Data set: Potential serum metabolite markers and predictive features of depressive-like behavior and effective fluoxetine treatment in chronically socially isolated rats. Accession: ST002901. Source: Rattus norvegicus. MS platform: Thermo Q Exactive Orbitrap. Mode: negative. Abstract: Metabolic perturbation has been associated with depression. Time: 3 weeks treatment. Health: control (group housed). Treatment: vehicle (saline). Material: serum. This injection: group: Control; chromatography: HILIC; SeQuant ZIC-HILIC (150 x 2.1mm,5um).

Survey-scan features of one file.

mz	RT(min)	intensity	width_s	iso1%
288.120	17.33	3.4e4	13	-
229.953	17.33	2.2e4	40	-
110.074	17.33	1.4e4	13	-
101.025	17.39	2.4e5	57	-
201.039	17.39	1.5e5	173	-
89.034	17.39	4.6e4	50	-
204.049	17.39	1.4e4	33	-
89.003	17.44	6.2e4	17	-
262.990	17.44	2.1e4	23	-
379.050	17.44	1.7e4	13	-
270.091	17.44	1.2e4	40	-
123.063	17.44	8.9e3	86	-
174.003	17.50	2.9e5	170	-
86.000	17.50	1.6e5	27	-
211.084	17.50	3.2e4	13	-
112.984	17.50	1.6e4	27	-
111.010	17.50	1.4e4	249	-
77.016	17.50	1.3e4	23	-
61.988	17.55	5.0e5	33	-
129.057	17.55	3.1e5	34	-
91.029	17.55	2.2e5	43	10
177.013	17.55	1.7e4	40	-
180.925	17.61	1.0e4	93	-
140.011	17.61	9.1e3	93	-
75.009	17.67	3.9e5	77	-
118.905	17.67	2.2e5	50	-
116.908	17.67	2.2e5	57	-
89.002	17.67	6.6e4	20	-
89.047	17.67	4.1e4	30	-
207.932	17.67	1.1e4	44	-
161.094	17.72	1.2e5	17	-
94.005	17.72	1.1e4	200	-
89.002	17.83	6.0e4	13	-
89.047	17.89	5.2e4	27	-
171.948	17.89	2.9e4	395	-
89.043	17.89	1.0e4	24	-
293.135	17.95	3.9e4	20	-
252.103	17.95	3.3e4	13	-
172.831	17.95	1.6e4	20	-
306.999	17.95	1.2e4	80	-
308.996	17.95	8.9e3	90	-
61.988	18.00	5.0e5	60	-
120.902	18.00	7.1e4	73	-
170.834	18.00	3.2e4	60	-
89.037	18.00	1.8e4	70	-
86.000	18.06	1.6e5	97	-
83.025	18.06	7.3e4	133	-
215.033	18.06	4.8e4	47	-
242.052	18.06	2.8e4	54	-
293.049	18.06	1.8e4	50	-
112.991	18.06	1.7e4	13	-
217.030	18.06	1.3e4	50	-
99.927	18.06	1.2e4	130	-
342.957	18.06	1.1e4	17	-
146.940	18.11	3.3e5	166	-
116.908	18.11	2.5e5	17	-
121.031	18.11	1.2e5	185	-
187.110	18.11	9.6e4	13	-
230.126	18.11	7.3e4	17	-
89.003	18.11	6.5e4	66	-
96.970	18.11	5.3e4	438	-
315.165	18.11	2.9e4	13	-
89.007	18.11	1.6e4	43	-
407.076	18.11	1.6e4	23	-
419.165	18.11	1.4e4	13	-
365.109	18.11	1.4e4	13	-
77.016	18.11	1.3e4	37	-
392.129	18.11	1.1e4	13	-
162.021	18.11	9.1e3	53	-
375.138	18.17	8.3e4	17	16
443.126	18.17	2.2e4	20	-
340.960	18.17	1.0e4	57	-
129.057	18.22	3.0e5	30	-
89.035	18.22	3.6e4	40	-
100.005	18.22	2.1e4	734	-
175.006	18.22	1.1e4	107	-
116.909	18.28	2.1e5	27	-
114.935	18.28	1.2e4	133	-
89.047	18.34	5.9e4	27	-
197.964	18.34	4.4e4	462	-
258.916	18.34	3.0e4	499	-
168.837	18.34	1.8e4	87	-
165.907	18.34	1.0e4	63	-
165.057	18.34	9.8e3	133	-
274.152	18.39	1.9e4	27	-
323.146	18.39	1.6e4	13	-
246.146	18.45	3.5e4	13	-
326.903	18.45	1.6e4	76	-
88.989	18.45	9.8e3	87	-
129.021	18.50	2.1e4	17	-
202.121	18.50	2.0e4	13	-
164.048	18.50	9.2e3	90	-
631.303	18.56	9.2e3	70	-
324.924	18.61	2.0e4	106	-
144.925	18.61	9.7e3	266	-
160.843	18.72	3.3e5	76	-
118.905	18.72	2.2e5	40	-
89.047	18.72	4.2e4	23	-
273.157	18.72	2.7e4	13	-
144.944	18.72	2.6e4	379	-
